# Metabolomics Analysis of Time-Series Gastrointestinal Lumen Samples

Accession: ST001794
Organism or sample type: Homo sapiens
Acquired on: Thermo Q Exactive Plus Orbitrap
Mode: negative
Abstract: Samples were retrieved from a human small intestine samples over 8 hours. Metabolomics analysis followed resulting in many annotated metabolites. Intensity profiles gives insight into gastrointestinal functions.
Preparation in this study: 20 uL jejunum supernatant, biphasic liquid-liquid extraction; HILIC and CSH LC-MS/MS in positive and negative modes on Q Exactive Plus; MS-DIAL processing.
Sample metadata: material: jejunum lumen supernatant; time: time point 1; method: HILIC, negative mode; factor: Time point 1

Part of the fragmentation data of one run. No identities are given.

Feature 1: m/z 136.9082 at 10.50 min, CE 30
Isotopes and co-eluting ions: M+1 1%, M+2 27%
51.7238 : 9 / 75.9174 : 9 / 78.7868 : 9 / 83.6807 : 9 / 87.8600 : 11 / 92.9184 : 100 / 101.3209 : 10 / 102.4768 : 9 / 103.2994 : 10

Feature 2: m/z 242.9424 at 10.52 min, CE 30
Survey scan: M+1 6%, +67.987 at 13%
51.1497 : 5 / 146.9596 : 75 / 174.9544 : 100 / 207.7283 : 4

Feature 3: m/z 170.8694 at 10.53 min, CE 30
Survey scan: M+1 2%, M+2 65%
126.8794 : 100

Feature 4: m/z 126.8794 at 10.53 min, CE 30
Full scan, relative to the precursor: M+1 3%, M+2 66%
54.2465 : 4 / 56.1638 : 3 / 67.2509 : 3 / 124.3813 : 4 / 126.8795 : 100

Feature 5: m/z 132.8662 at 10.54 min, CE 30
71.0121 : 3 / 110.0736 : 2 / 115.0021 : 8 / 132.8662 : 100

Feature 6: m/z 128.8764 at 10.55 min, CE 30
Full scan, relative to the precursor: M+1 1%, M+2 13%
55.9974 : 6 / 80.7843 : 6 / 128.8766 : 100

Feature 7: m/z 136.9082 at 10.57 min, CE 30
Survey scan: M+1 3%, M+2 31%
59.0318 : 11 / 61.4089 : 11 / 67.5859 : 11 / 69.5496 : 9 / 71.3378 : 11 / 77.7586 : 10 / 92.9186 : 100

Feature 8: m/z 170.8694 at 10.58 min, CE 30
126.8794 : 100

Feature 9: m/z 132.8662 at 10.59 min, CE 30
71.0121 : 2 / 93.9680 : 1 / 115.0018 : 9 / 132.8662 : 100

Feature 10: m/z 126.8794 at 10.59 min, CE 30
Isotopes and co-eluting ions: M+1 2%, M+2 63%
94.8422 : 4 / 125.0505 : 4 / 126.8793 : 100

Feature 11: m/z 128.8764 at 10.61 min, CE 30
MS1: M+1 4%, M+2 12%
54.9850 : 6 / 73.0920 : 7 / 128.8766 : 100

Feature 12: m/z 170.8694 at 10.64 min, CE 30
126.8794 : 100

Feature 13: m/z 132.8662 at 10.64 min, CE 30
50.4861 : 2 / 62.8376 : 1 / 71.0123 : 6 / 81.6376 : 1 / 91.8572 : 2 / 115.0018 : 6 / 132.8662 : 100

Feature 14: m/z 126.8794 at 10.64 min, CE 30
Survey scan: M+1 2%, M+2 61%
51.6851 : 3 / 66.0363 : 4 / 77.5750 : 4 / 126.8794 : 100

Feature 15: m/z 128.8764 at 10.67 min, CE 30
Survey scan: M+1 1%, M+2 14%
50.2895 : 8 / 50.3689 : 7 / 51.3883 : 6 / 128.8765 : 100

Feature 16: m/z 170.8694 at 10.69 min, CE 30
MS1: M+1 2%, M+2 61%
126.8795 : 100

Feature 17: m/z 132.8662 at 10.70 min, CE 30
51.5365 : 1 / 70.2213 : 1 / 71.0121 : 6 / 77.6293 : 2 / 96.1987 : 1 / 115.0022 : 8 / 128.2055 : 2 / 132.8662 : 100

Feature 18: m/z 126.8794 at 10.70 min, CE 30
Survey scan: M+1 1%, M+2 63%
65.3988 : 3 / 122.7777 : 3 / 126.8794 : 100

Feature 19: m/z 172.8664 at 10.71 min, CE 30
128.8764 : 100

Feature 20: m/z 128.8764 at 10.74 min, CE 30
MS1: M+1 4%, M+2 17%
51.3769 : 5 / 76.9207 : 7 / 128.8765 : 100

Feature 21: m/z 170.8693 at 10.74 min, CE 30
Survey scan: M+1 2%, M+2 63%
126.8794 : 100

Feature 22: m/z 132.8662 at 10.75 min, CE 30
61.4723 : 1 / 62.7655 : 1 / 64.1460 : 1 / 71.0122 : 5 / 78.1542 : 2 / 115.0020 : 6 / 132.8663 : 100

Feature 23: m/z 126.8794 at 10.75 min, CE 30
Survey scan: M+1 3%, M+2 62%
76.5360 : 3 / 84.0060 : 4 / 88.2155 : 4 / 112.7589 : 4 / 126.8795 : 100

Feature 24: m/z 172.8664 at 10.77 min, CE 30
128.8764 : 100

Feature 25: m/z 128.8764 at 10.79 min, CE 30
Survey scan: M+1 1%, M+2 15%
56.0677 : 6 / 96.4094 : 7 / 101.3127 : 6 / 128.8766 : 100

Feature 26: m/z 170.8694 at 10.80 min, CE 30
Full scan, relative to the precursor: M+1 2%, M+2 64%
126.8794 : 100

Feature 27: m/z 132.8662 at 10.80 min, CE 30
64.0872 : 1 / 71.0121 : 3 / 115.0020 : 3 / 132.8661 : 100

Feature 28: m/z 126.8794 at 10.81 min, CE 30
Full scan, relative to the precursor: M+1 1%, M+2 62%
59.9061 : 4 / 83.3039 : 4 / 101.8351 : 4 / 111.3841 : 5 / 126.8794 : 100

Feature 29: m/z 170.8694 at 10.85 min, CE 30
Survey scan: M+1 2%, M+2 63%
126.8794 : 100

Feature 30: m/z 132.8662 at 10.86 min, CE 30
50.4737 : 1 / 55.1501 : 1 / 58.4567 : 1 / 115.0022 : 6 / 117.7491 : 2 / 132.8662 : 100

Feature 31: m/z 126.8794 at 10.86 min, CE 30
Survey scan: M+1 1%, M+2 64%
61.0867 : 4 / 67.7365 : 5 / 111.5452 : 4 / 126.8794 : 100

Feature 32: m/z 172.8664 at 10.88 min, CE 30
128.8764 : 100

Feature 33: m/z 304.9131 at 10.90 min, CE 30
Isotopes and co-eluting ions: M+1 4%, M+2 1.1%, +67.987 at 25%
146.9596 : 52 / 174.9546 : 100

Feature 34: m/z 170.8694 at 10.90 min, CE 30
126.8794 : 100

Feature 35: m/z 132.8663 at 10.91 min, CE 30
71.0122 : 3 / 115.0020 : 8 / 132.8662 : 100

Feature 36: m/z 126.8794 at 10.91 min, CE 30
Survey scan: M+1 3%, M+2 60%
55.9300 : 3 / 66.9982 : 4 / 83.9958 : 4 / 99.8675 : 5 / 126.8795 : 100

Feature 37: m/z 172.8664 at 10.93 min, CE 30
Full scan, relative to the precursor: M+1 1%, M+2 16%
128.8764 : 100

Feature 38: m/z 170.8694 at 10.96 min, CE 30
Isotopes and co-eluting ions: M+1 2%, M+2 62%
126.8794 : 100

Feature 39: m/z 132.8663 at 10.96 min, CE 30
71.0121 : 3 / 115.0021 : 10 / 131.0531 : 2 / 132.8662 : 100

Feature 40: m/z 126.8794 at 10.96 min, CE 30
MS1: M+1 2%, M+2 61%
52.8655 : 4 / 76.4314 : 4 / 82.1680 : 4 / 83.1532 : 4 / 126.8794 : 100

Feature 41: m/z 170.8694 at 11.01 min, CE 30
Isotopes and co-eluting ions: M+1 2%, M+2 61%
126.8794 : 100

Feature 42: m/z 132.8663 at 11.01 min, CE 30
57.8005 : 2 / 63.5976 : 2 / 71.0124 : 2 / 115.0021 : 9 / 132.8662 : 100

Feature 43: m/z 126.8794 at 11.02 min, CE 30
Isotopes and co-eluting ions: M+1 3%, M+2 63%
56.1300 : 5 / 59.4671 : 5 / 79.0463 : 5 / 126.8795 : 100

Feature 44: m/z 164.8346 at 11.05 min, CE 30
130.0856 : 3 / 136.9310 : 38 / 164.8347 : 100

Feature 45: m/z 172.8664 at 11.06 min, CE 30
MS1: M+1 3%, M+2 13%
128.8764 : 100

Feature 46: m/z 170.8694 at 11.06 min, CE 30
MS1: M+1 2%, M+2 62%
126.8794 : 100

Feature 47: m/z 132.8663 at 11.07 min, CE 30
54.4741 : 1 / 71.0121 : 3 / 100.6332 : 1 / 115.0020 : 7 / 132.8661 : 100

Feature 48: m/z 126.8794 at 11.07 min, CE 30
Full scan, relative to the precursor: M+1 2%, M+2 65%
50.9461 : 4 / 103.9315 : 4 / 126.8793 : 100

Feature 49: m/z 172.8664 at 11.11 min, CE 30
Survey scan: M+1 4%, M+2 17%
128.8764 : 100

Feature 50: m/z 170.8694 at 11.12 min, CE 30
126.8794 : 100

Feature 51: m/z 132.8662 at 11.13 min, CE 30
71.0119 : 2 / 115.0019 : 3 / 132.8662 : 100
